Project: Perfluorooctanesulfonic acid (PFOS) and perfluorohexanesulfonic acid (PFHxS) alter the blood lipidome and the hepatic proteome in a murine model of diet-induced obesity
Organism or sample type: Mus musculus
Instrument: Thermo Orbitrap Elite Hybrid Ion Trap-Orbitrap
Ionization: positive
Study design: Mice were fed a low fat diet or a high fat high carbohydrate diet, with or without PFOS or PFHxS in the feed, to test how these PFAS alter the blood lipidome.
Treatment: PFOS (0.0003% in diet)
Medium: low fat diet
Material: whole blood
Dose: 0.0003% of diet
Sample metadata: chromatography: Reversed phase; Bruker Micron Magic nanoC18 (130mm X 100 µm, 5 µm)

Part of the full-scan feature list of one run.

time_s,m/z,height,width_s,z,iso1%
3029,541.120,1.0e5,60,1,43
3029,707.167,9.5e4,56,1,46
3029,645.203,8.9e4,56,1,37
3029,1079.260,8.8e4,56,1,61
3029,624.199,7.0e4,25,1,49
3029,841.152,6.7e4,52,1,69
3029,911.213,6.6e4,52,1,72
3029,1073.305,6.5e4,33,1,67
3029,1072.305,5.9e4,56,-,-
3029,1220.342,5.6e4,59,1,104
3029,483.076,5.2e4,33,1,31
3029,684.201,5.0e4,63,1,61
3029,1054.294,4.8e4,56,1,91
3029,493.387,4.6e4,63,1,30
3029,762.179,4.6e4,59,1,56
3029,765.155,3.8e4,60,1,66
3029,929.265,3.7e4,33,-,-
3029,603.140,3.7e4,59,-,-
3029,987.210,3.3e4,52,1,97
3029,452.076,3.2e4,33,-,-
3029,859.201,3.0e4,56,-,-
3029,633.149,2.8e4,52,1,48
3029,795.219,2.5e4,52,1,48
3029,1060.250,2.4e4,48,1,67
3029,790.245,2.4e4,52,1,69
3029,784.577,2.3e4,41,-,-
3029,1157.276,2.2e4,48,-,-
3029,1059.249,2.1e4,48,-,-
3029,702.212,2.1e4,59,-,-
3029,1062.227,2.1e4,44,1,72
3033,610.184,1.8e7,48,1,58
3033,781.187,1.0e7,104,1,73
3033,776.233,4.3e6,61,1,73
3033,462.147,1.4e6,25,1,24
3033,536.165,3.2e5,59,1,35
3033,998.286,2.6e5,59,1,90
3033,832.238,2.4e5,33,1,65
3033,553.389,2.0e5,48,1,30
3033,1146.324,1.5e5,52,1,96
3033,850.249,1.0e5,36,1,77
3033,631.112,7.4e4,55,1,47
3033,803.168,6.9e4,56,1,51
3033,837.194,6.0e4,55,-,-
3033,838.195,5.7e4,56,1,66
3033,691.136,4.0e4,55,1,48
3033,982.254,3.2e4,37,1,78
3033,836.198,2.9e4,25,-,-
3033,751.194,2.9e4,59,1,55
3033,449.121,2.7e4,52,-,-
3033,623.614,2.6e4,55,1,61
3033,1295.363,2.5e4,60,1,93
3037,788.614,1.4e5,69,1,52
3037,797.159,1.0e5,61,-,-
3037,802.161,2.9e4,88,-,-
3037,814.630,2.7e4,73,1,52
3049,811.602,6.9e4,65,-,-
3049,798.159,6.8e4,56,-,-
3049,800.158,2.8e4,61,-,-
3060,799.158,4.7e4,61,-,-
3064,778.231,2.6e6,65,1,39
3064,808.582,7.3e4,65,1,52
3069,782.567,3.7e5,65,1,46
3069,758.569,2.2e5,65,1,43
3069,786.598,1.5e5,69,1,46
3069,734.569,1.4e5,69,1,44
3069,810.598,1.4e5,69,-,-
3069,804.549,4.1e4,61,1,46
3073,760.585,6.3e5,65,1,40
3073,753.612,4.2e4,69,1,40
3073,545.342,4.1e4,65,1,13
3073,568.339,3.9e4,48,1,28
3073,806.567,2.9e4,69,-,-
3073,780.550,2.8e4,61,-,-
3073,756.551,2.5e4,69,1,47
3073,566.321,2.3e4,65,1,40
3077,494.325,4.2e4,50,1,29
3077,542.321,3.2e4,38,1,27
3081,520.339,2.5e5,42,1,24
3085,399.080,3.0e4,17,2,62
3142,369.351,5.2e4,108,-,-
3150,393.086,5.5e4,20,1,10
3154,478.329,2.4e4,57,1,23
3158,476.313,2.4e4,30,1,25
3160,451.164,3.7e5,41,1,20
3160,494.324,6.0e4,30,1,17
3162,473.146,1.7e5,37,1,15
3162,395.102,1.1e5,68,1,12
3162,489.111,2.5e4,35,1,17
3171,544.339,2.8e5,29,1,29
3171,566.321,2.1e4,29,1,28
3174,526.329,8.9e4,29,1,24
3176,502.329,5.9e4,57,1,20
3203,776.233,7.3e5,75,1,75
